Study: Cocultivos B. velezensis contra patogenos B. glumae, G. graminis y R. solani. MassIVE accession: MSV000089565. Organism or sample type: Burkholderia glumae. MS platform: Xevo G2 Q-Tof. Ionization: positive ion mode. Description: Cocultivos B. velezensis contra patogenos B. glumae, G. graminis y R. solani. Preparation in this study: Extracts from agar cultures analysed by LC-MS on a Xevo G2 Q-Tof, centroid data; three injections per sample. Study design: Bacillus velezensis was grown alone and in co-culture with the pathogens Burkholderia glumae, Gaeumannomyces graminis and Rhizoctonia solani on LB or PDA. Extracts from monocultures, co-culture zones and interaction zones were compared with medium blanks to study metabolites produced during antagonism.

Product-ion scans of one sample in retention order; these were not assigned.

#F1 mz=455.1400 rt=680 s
172.121 100 | 116.056 76 | 128.146 36 | 204.093 35 | 57.071 20 | 351.112 17 | 173.124 12 | 86.101 12 | 267.031 12 | 100.080 11 | 266.015 10 | 205.097 9 | 162.038 9 | 170.107 9 | 156.141 9 | 352.122 8 | 140.058 8 | 206.003 7 | 242.962 7 | 237.984 6 | 212.114 6 | 353.115 6 | 193.060 5 | 152.968 5 | 285.041 5 | 193.998 5 | 95.089 5 | 268.023 5 | 267.009 5 | 131.101 4 | 251.999 4 | 190.071 4 | 206.098 4 | 174.114 4 | 129.085 4 | 415.196 4

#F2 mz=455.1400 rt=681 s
172.120 100 | 116.056 99 | 128.145 44 | 204.097 43 | 266.018 34 | 267.019 14 | 234.042 12 | 352.116 10 | 57.075 9 | 162.045 8 | 170.102 8 | 173.124 7 | 117.060 7 | 206.093 7 | 135.938 6 | 191.131 6 | 157.146 5 | 224.966 5 | 59.993 5 | 156.146 5 | 174.081 5 | 139.131 5 | 200.129 5 | 191.995 4 | 254.008 4 | 285.042 4 | 134.107 4 | 327.986 4 | 349.211 4 | 146.007 4 | 284.034 4 | 109.956 4 | 212.164 4 | 100.080 3 | 145.102 3 | 265.072 3

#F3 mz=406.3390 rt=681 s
151.090 100 | 133.080 73 | 281.049 17 | 147.070 14 | 109.078 13 | 169.101 12 | 121.081 11 | 123.097 10 | 134.080 7 | 122.086 6 | 152.097 5 | 169.137 4 | 110.087 4 | 108.074 4 | 165.106 4 | 149.051 4 | 184.084 3 | 360.338 3 | 131.035 3 | 125.091 3 | 348.115 3 | 390.295 3 | 132.077 3 | 267.029 3 | 122.075 3 | 135.126 3 | 322.199 3 | 150.114 2 | 125.075 2 | 94.056 2 | 105.068 2 | 265.022 2 | 94.063 2 | 139.087 2 | 159.208 2 | 199.091 2

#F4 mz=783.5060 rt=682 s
491.382 100 | 315.113 77 | 783.504 74 | 637.442 31 | 492.384 20 | 265.184 18 | 557.308 13 | 638.447 10 | 559.313 9 | 333.123 9 | 316.117 8 | 267.198 8 | 169.052 7 | 411.247 5 | 558.312 3 | 413.254 3 | 493.381 2 | 266.186 2 | 268.207 2 | 187.059 1 | 413.278 1 | 412.251 1 | 317.117 1

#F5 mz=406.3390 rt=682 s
151.091 100 | 133.080 57 | 109.080 15 | 123.095 9 | 169.100 9 | 121.081 8 | 149.054 6 | 152.093 5 | 131.085 5 | 184.083 4 | 259.030 4 | 134.089 4 | 122.088 3 | 248.990 3 | 110.077 3 | 108.070 3 | 147.078 3 | 210.083 3 | 306.011 3 | 148.885 2 | 81.045 2 | 170.103 2 | 107.065 2 | 107.089 2 | 135.118 2 | 191.080 2 | 239.102 2 | 328.912 2 | 78.035 2 | 215.124 2 | 143.094 2 | 350.952 2 | 367.230 2 | 333.180 1 | 77.044 1 | 202.121 1

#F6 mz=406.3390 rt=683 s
151.092 100 | 133.080 69 | 169.104 40 | 109.080 28 | 121.081 25 | 147.070 16 | 360.332 12 | 123.095 10 | 133.109 6 | 119.095 6 | 107.068 6 | 122.065 5 | 110.088 5 | 108.070 4 | 134.081 4 | 122.086 4 | 252.185 4 | 147.129 4 | 198.109 4 | 391.204 4 | 81.070 3 | 281.050 3 | 389.313 3 | 301.076 3 | 157.108 3 | 118.054 3 | 105.078 3 | 74.062 3 | 134.064 3 | 314.210 3 | 365.323 3 | 389.342 3 | 82.071 3 | 85.068 3 | 201.043 3 | 116.847 2

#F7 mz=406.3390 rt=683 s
133.080 100 | 151.092 100 | 109.081 40 | 134.086 18 | 121.080 15 | 169.100 14 | 123.097 14 | 168.093 13 | 108.070 12 | 365.335 11 | 79.059 10 | 93.073 9 | 169.090 9 | 107.065 9 | 122.091 8 | 143.090 8 | 202.098 8 | 184.083 7 | 97.098 7 | 178.031 7 | 147.120 6 | 169.109 6 | 97.108 6 | 98.072 5 | 170.109 5 | 257.130 5 | 316.841 5 | 153.052 5 | 107.049 4 | 155.081 4 | 159.117 4 | 207.035 4 | 360.329 4 | 181.117 4 | 152.090 4 | 249.013 4

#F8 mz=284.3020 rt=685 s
284.301 100 | 116.112 10 | 72.048 9 | 102.094 6 | 130.128 4 | 100.078 3 | 106.091 2 | 88.078 2 | 87.071 1 | 107.090 1 | 71.085 1 | 178.974 1 | 128.114 1 | 282.287 1 | 131.129 1 | 270.281 1 | 93.062 1 | 95.089 1 | 93.072 1 | 74.062 1 | 101.082 1 | 273.707 1 | 81.069 1 | 142.126 1 | 172.176 1 | 83.088 1 | 86.067 1 | 86.110 1 | 147.066 1

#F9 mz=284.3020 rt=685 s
284.302 100 | 116.110 12 | 102.095 7 | 72.048 6 | 100.078 4 | 130.127 2 | 88.079 1 | 95.090 1 | 87.072 1 | 114.096 1 | 158.160 1 | 71.089 1 | 70.072 1 | 128.113 1 | 106.090 1 | 186.200 1 | 144.142 1 | 85.105 1 | 81.071 1

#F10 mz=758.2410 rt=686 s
281.059 100 | 341.026 53 | 147.070 37 | 221.091 33 | 326.975 27 | 149.050 22 | 282.059 21 | 207.038 18 | 342.026 13 | 267.007 12 | 415.047 9 | 283.056 9 | 355.079 8 | 73.050 7 | 324.995 6 | 343.024 6 | 265.027 5 | 225.049 5 | 299.069 4 | 327.974 4 | 222.092 4 | 209.021 4 | 148.071 4 | 268.989 3 | 416.049 3 | 208.038 3 | 356.080 2 | 400.995 2 | 268.008 2 | 223.084 2 | 359.037 2 | 328.971 2 | 325.995 2 | 150.049 1 | 429.097 1

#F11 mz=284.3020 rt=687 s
284.303 100 | 116.111 14 | 72.048 9 | 102.095 8 | 100.079 4 | 130.127 4 | 144.144 2 | 85.105 1 | 71.090 1 | 95.089 1 | 117.117 1 | 81.073 1 | 114.093 1

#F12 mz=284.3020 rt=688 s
284.302 100 | 116.111 12 | 102.095 9 | 72.048 7 | 130.127 6 | 100.079 5 | 144.143 1 | 85.104 1 | 95.089 1 | 114.095 1 | 88.080 1 | 81.075 1 | 87.072 1 | 117.114 1 | 71.089 1 | 103.099 1 | 158.162 1

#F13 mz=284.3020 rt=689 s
284.302 100 | 116.111 11 | 72.048 7 | 102.095 7 | 130.127 5 | 100.079 4 | 144.142 2 | 71.089 1 | 85.104 1 | 88.078 1 | 117.116 1 | 114.094 1 | 87.072 1 | 95.090 1 | 81.073 1 | 103.095 1 | 73.053 1 | 109.102 1

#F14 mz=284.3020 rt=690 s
284.302 100 | 116.111 13 | 102.095 7 | 72.048 7 | 130.127 6 | 100.080 3 | 95.089 2 | 88.080 1 | 144.144 1 | 71.089 1 | 109.101 1 | 114.097 1 | 85.105 1

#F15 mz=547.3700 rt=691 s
547.373 100 | 403.254 44 | 345.211 13 | 404.257 7 | 361.205 4 | 346.215 3 | 187.074 1 | 303.162 1 | 298.356 1 | 362.212 1 | 363.217 1 | 347.215 1

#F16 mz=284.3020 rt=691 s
284.302 100 | 116.111 14 | 72.048 11 | 102.097 8 | 130.124 5 | 100.078 3 | 144.143 3 | 88.079 2 | 245.118 2 | 106.094 2 | 117.113 2 | 95.091 2 | 71.087 1 | 70.069 1 | 114.095 1 | 249.993 1 | 67.057 1 | 172.179 1 | 250.990 1 | 179.966 1 | 85.108 1 | 87.071 1 | 131.123 1 | 240.956 1 | 255.135 1 | 150.067 1 | 95.082 1 | 230.094 1

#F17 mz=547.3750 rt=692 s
547.373 100 | 403.254 43 | 345.211 12 | 404.258 6 | 361.207 3 | 346.218 2 | 303.166 1 | 405.261 1 | 91.059 1 | 363.211 1 | 187.077 1 | 230.135 1

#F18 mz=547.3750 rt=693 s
547.373 100 | 403.255 42 | 345.212 12 | 404.258 9 | 361.206 3 | 346.219 3 | 303.167 1 | 405.260 1 | 362.210 1 | 187.076 1 | 287.167 1 | 91.057 1

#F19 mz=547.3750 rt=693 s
547.373 100 | 403.256 42 | 345.213 13 | 404.259 9 | 361.209 3 | 346.212 3 | 298.352 1 | 303.165 1 | 405.261 1 | 363.221 1 | 347.213 1 | 187.078 1

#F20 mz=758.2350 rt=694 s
281.057 100 | 341.025 53 | 147.070 34 | 221.090 32 | 326.973 31 | 282.058 25 | 207.038 20 | 149.050 16 | 342.025 15 | 267.006 15 | 415.045 11 | 283.055 10 | 355.077 10 | 324.994 8 | 343.022 7 | 265.027 7 | 327.973 6 | 299.068 5 | 222.091 5 | 209.019 4 | 268.988 4 | 225.049 3 | 416.044 3 | 328.969 3 | 356.077 3 | 400.994 3 | 223.081 3 | 148.071 3 | 359.035 2 | 268.006 2 | 208.038 2 | 325.993 2 | 417.042 2 | 429.098 2 | 150.050 1 | 300.066 1

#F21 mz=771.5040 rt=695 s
479.381 100 | 771.500 86 | 315.113 81 | 625.441 37 | 480.383 20 | 253.186 12 | 333.124 12 | 545.310 10 | 626.447 10 | 316.116 8 | 267.199 6 | 559.316 6 | 169.052 6 | 399.247 4 | 481.392 3 | 546.305 2 | 413.260 2 | 187.063 2 | 254.191 2 | 560.318 2 | 626.499 2 | 334.124 2 | 627.442 1

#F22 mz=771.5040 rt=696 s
479.382 100 | 771.502 88 | 315.113 82 | 625.442 34 | 480.387 23 | 626.446 13 | 253.183 12 | 333.123 10 | 545.302 10 | 316.117 9 | 267.200 9 | 399.242 7 | 559.323 7 | 169.053 5 | 413.257 3 | 546.304 2 | 268.201 2 | 560.327 2 | 481.383 2 | 334.130 2 | 531.279 1 | 400.245 1 | 547.306 1 | 317.117 1 | 627.462 1 | 527.295 1

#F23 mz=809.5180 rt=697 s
517.399 100 | 315.113 77 | 809.518 72 | 663.457 30 | 518.399 26 | 293.217 21 | 585.337 17 | 664.464 9 | 439.277 8 | 333.123 7 | 316.116 6 | 586.337 4 | 169.053 4 | 265.185 3 | 294.220 2 | 69.048 2 | 519.411 2 | 187.061 2 | 440.281 1 | 557.286 1 | 587.341 1

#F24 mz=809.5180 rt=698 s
517.398 100 | 315.113 73 | 809.517 72 | 663.458 34 | 518.402 24 | 293.216 19 | 585.339 16 | 664.461 11 | 439.274 7 | 333.122 7 | 316.116 5 | 69.049 5 | 586.343 5 | 169.050 4 | 294.217 3 | 519.396 2 | 440.282 1 | 665.469 1 | 265.181 1

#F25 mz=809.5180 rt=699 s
517.398 100 | 315.113 69 | 809.520 68 | 663.461 30 | 518.401 25 | 293.216 21 | 585.338 16 | 664.459 10 | 333.123 10 | 439.278 7 | 316.117 7 | 169.054 6 | 69.048 6 | 294.219 3 | 586.348 3 | 519.403 2 | 665.474 2 | 187.061 1 | 440.271 1 | 265.191 1 | 334.128 1

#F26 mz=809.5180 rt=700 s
517.398 100 | 315.114 77 | 809.521 76 | 663.457 30 | 518.402 25 | 293.215 24 | 585.335 15 | 664.460 11 | 69.048 10 | 439.281 8 | 333.127 7 | 169.052 6 | 294.220 5 | 316.115 5 | 519.404 3 | 586.333 3 | 665.447 2 | 557.295 2 | 265.185 2 | 334.131 2 | 187.066 2 | 699.505 1 | 806.323 1 | 501.327 1 | 440.271 1 | 705.488 1

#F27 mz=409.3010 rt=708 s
409.303 100 | 95.091 44 | 107.088 37 | 109.105 35 | 105.073 35 | 149.132 29 | 93.073 23 | 81.074 21 | 133.102 21 | 91.054 19 | 135.123 18 | 119.090 17 | 201.168 17 | 215.182 14 | 138.041 13 | 142.975 13 | 187.150 13 | 121.103 12 | 161.136 12 | 170.009 12 | 145.109 10 | 215.128 10 | 230.205 9 | 97.105 8 | 378.206 8 | 263.095 7 | 143.090 7 | 184.077 6 | 140.063 6 | 147.124 6 | 151.977 6 | 199.161 6 | 123.085 5 | 265.195 5 | 198.157 5 | 132.094 5

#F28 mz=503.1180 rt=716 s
281.059 100 | 147.070 80 | 265.025 71 | 326.978 46 | 282.060 37 | 149.049 29 | 73.050 14 | 248.995 13 | 324.998 13 | 283.057 11 | 327.975 9 | 400.994 8 | 151.046 8 | 299.067 7 | 266.032 7 | 266.997 7 | 207.038 7 | 284.053 6 | 150.047 6 | 344.981 5 | 221.100 5 | 267.021 5 | 132.083 5 | 148.075 5 | 300.053 5 | 250.990 5 | 226.257 4 | 147.121 4 | 402.015 4 | 293.219 3 | 95.091 3 | 457.331 3 | 282.113 3 | 210.996 3 | 405.258 3 | 397.199 3

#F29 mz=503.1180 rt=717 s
281.060 100 | 147.070 56 | 265.029 40 | 326.977 40 | 149.050 33 | 266.027 14 | 283.054 14 | 248.996 13 | 221.089 11 | 301.068 11 | 282.055 9 | 299.066 7 | 149.066 7 | 250.986 6 | 73.051 5 | 148.075 5 | 131.091 5 | 328.967 4 | 341.027 4 | 249.986 4 | 324.989 3 | 209.013 3 | 150.049 3 | 327.974 3 | 77.039 2 | 342.031 2 | 400.986 2 | 251.174 2 | 215.089 2 | 268.016 2 | 119.087 2 | 329.969 2 | 440.393 2 | 225.782 2 | 344.982 2 | 81.041 2

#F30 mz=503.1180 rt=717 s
281.056 100 | 147.071 79 | 265.025 56 | 326.978 37 | 149.049 33 | 283.056 18 | 148.071 12 | 266.027 12 | 267.013 11 | 248.994 10 | 299.071 10 | 73.049 9 | 327.975 9 | 344.978 7 | 250.979 6 | 221.089 6 | 282.063 6 | 152.078 5 | 207.037 5 | 328.979 5 | 282.049 5 | 324.998 4 | 147.107 4 | 412.301 4 | 465.361 4 | 181.100 3 | 223.092 3 | 327.087 3 | 249.998 3 | 223.107 3 | 145.079 3 | 135.092 2 | 334.281 2 | 132.005 2 | 187.004 2 | 118.068 2

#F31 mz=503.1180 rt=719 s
281.060 100 | 265.028 43 | 326.974 42 | 149.050 41 | 147.070 40 | 282.061 21 | 248.996 12 | 73.050 12 | 131.039 9 | 400.996 8 | 148.071 8 | 283.057 8 | 328.974 7 | 299.068 7 | 324.991 7 | 267.025 7 | 376.192 6 | 266.026 5 | 267.001 5 | 384.968 5 | 327.977 5 | 250.976 5 | 221.094 4 | 167.056 3 | 163.101 3 | 150.053 3 | 200.070 3 | 401.989 3 | 250.953 3 | 300.072 3 | 74.057 3 | 137.112 3 | 151.052 2 | 218.147 2 | 281.007 2 | 469.293 2

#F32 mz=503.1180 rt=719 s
281.058 100 | 147.070 63 | 265.027 52 | 326.976 33 | 283.054 30 | 282.060 28 | 149.051 28 | 266.025 20 | 248.992 18 | 267.028 14 | 221.087 13 | 328.973 12 | 150.046 9 | 73.051 9 | 400.995 9 | 148.067 8 | 401.999 5 | 327.976 5 | 299.067 5 | 282.041 5 | 300.066 4 | 132.086 4 | 469.310 4 | 463.306 4 | 161.109 3 | 148.085 3 | 249.989 3 | 163.092 3 | 238.800 3 | 399.008 3 | 464.313 3 | 203.003 3 | 379.268 3 | 319.132 3 | 207.039 3 | 151.050 3

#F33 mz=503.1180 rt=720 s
281.059 100 | 147.070 71 | 265.028 37 | 149.050 36 | 282.063 25 | 73.050 18 | 266.027 14 | 326.975 14 | 283.052 13 | 148.069 9 | 248.996 9 | 384.965 7 | 327.970 6 | 182.101 6 | 267.017 5 | 328.972 5 | 251.176 5 | 299.073 4 | 189.134 4 | 150.052 4 | 131.036 4 | 400.994 4 | 119.087 4 | 205.060 4 | 174.130 4 | 329.966 3 | 386.931 3 | 221.093 3 | 399.013 3 | 249.883 3 | 257.165 3 | 462.944 3 | 265.074 3 | 148.944 3 | 300.071 3 | 250.976 2

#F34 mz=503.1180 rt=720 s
281.059 100 | 147.070 68 | 265.027 41 | 326.974 36 | 149.051 28 | 282.058 24 | 248.994 20 | 73.050 16 | 327.978 14 | 283.053 14 | 205.022 7 | 148.075 6 | 221.092 6 | 267.001 5 | 400.976 5 | 150.046 4 | 299.071 4 | 384.966 4 | 266.026 4 | 151.045 3 | 341.032 3 | 207.040 3 | 401.984 3 | 223.088 3 | 267.998 3 | 252.963 3 | 402.993 2 | 345.055 2 | 189.105 2 | 149.141 2 | 213.069 2 | 249.995 2 | 399.018 2 | 207.017 2 | 328.968 2 | 284.057 2

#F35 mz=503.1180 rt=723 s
281.058 100 | 147.072 62 | 265.026 54 | 326.973 46 | 149.050 41 | 282.057 21 | 283.056 18 | 248.996 17 | 73.050 15 | 148.071 15 | 266.027 15 | 327.973 10 | 221.090 9 | 250.000 8 | 182.048 5 | 336.316 4 | 328.965 4 | 136.074 4 | 324.999 4 | 116.057 3 | 207.037 3 | 124.081 3 | 270.250 3 | 149.075 3 | 301.070 3 | 133.013 3 | 163.088 3 | 416.060 3 | 266.997 3 | 329.968 3 | 463.345 3 | 174.127 3 | 232.184 3 | 136.105 2 | 160.978 2 | 463.318 2

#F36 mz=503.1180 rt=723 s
281.059 100 | 147.070 55 | 265.029 41 | 149.049 36 | 326.969 35 | 282.063 30 | 248.994 20 | 73.051 17 | 249.993 10 | 221.094 10 | 150.053 8 | 327.977 8 | 283.065 8 | 207.035 7 | 283.041 7 | 266.024 7 | 299.071 6 | 267.022 6 | 148.072 5 | 325.002 5 | 75.053 4 | 284.052 4 | 386.933 4 | 267.005 4 | 151.046 3 | 384.960 3 | 300.068 3 | 224.092 3 | 328.968 3 | 116.059 2 | 399.018 2 | 197.044 2 | 73.087 2 | 133.089 2 | 336.095 2 | 223.092 2

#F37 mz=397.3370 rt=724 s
397.337 100 | 143.078 40 | 160.079 28 | 142.068 15 | 130.068 8 | 121.079 6 | 161.082 6 | 95.091 5 | 121.105 5 | 91.057 5 | 238.164 5 | 144.079 5 | 135.089 4 | 78.027 4 | 145.110 4 | 116.064 4 | 132.086 4 | 133.108 4 | 324.990 4 | 161.135 3 | 159.104 3 | 159.074 3 | 121.035 3 | 105.073 3 | 109.110 3 | 158.066 2 | 81.075 2 | 108.095 2 | 188.168 2 | 299.211 2 | 199.162 2 | 77.042 2 | 93.071 2 | 143.127 2 | 117.060 2 | 213.174 2

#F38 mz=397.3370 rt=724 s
397.337 100 | 143.076 38 | 160.080 22 | 142.069 7 | 144.088 7 | 132.085 6 | 121.079 6 | 93.076 5 | 115.057 5 | 159.071 5 | 135.124 5 | 110.109 4 | 130.069 4 | 144.078 4 | 109.106 3 | 353.805 3 | 95.091 3 | 119.088 3 | 158.068 3 | 264.267 3 | 81.068 3 | 73.053 2 | 126.097 2 | 107.089 2 | 149.031 2 | 105.075 2 | 83.085 2 | 96.067 2 | 123.121 2 | 118.074 2 | 159.123 2 | 382.976 2 | 117.065 1 | 116.063 1 | 161.083 1 | 77.040 1

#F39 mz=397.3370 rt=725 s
397.332 100 | 143.078 76 | 142.071 21 | 160.081 18 | 144.080 12 | 130.069 12 | 121.080 10 | 132.085 10 | 159.073 9 | 91.057 5 | 115.055 5 | 161.082 4 | 79.056 4 | 158.063 3 | 145.090 3 | 341.017 3 | 133.089 3 | 93.075 3 | 116.058 3 | 173.139 3 | 69.072 2 | 119.092 2 | 81.074 2 | 95.085 2 | 83.086 2 | 147.122 2 | 143.104 2 | 131.075 2 | 118.065 2 | 189.054 2 | 121.106 2 | 111.084 2 | 201.088 2 | 109.080 2 | 162.032 1 | 105.073 1

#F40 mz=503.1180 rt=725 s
281.059 100 | 147.071 66 | 149.049 38 | 265.024 36 | 326.974 27 | 282.058 19 | 266.023 19 | 299.071 11 | 327.971 10 | 248.994 10 | 73.052 10 | 148.071 10 | 324.995 8 | 267.021 7 | 328.984 6 | 283.051 5 | 166.124 5 | 387.182 5 | 74.052 4 | 319.123 4 | 150.051 4 | 300.073 3 | 212.983 3 | 266.999 3 | 253.243 3 | 250.995 3 | 151.047 3 | 249.996 2 | 197.046 2 | 136.103 2 | 223.150 2 | 328.959 2 | 192.990 2 | 199.159 2 | 209.014 2 | 344.017 2
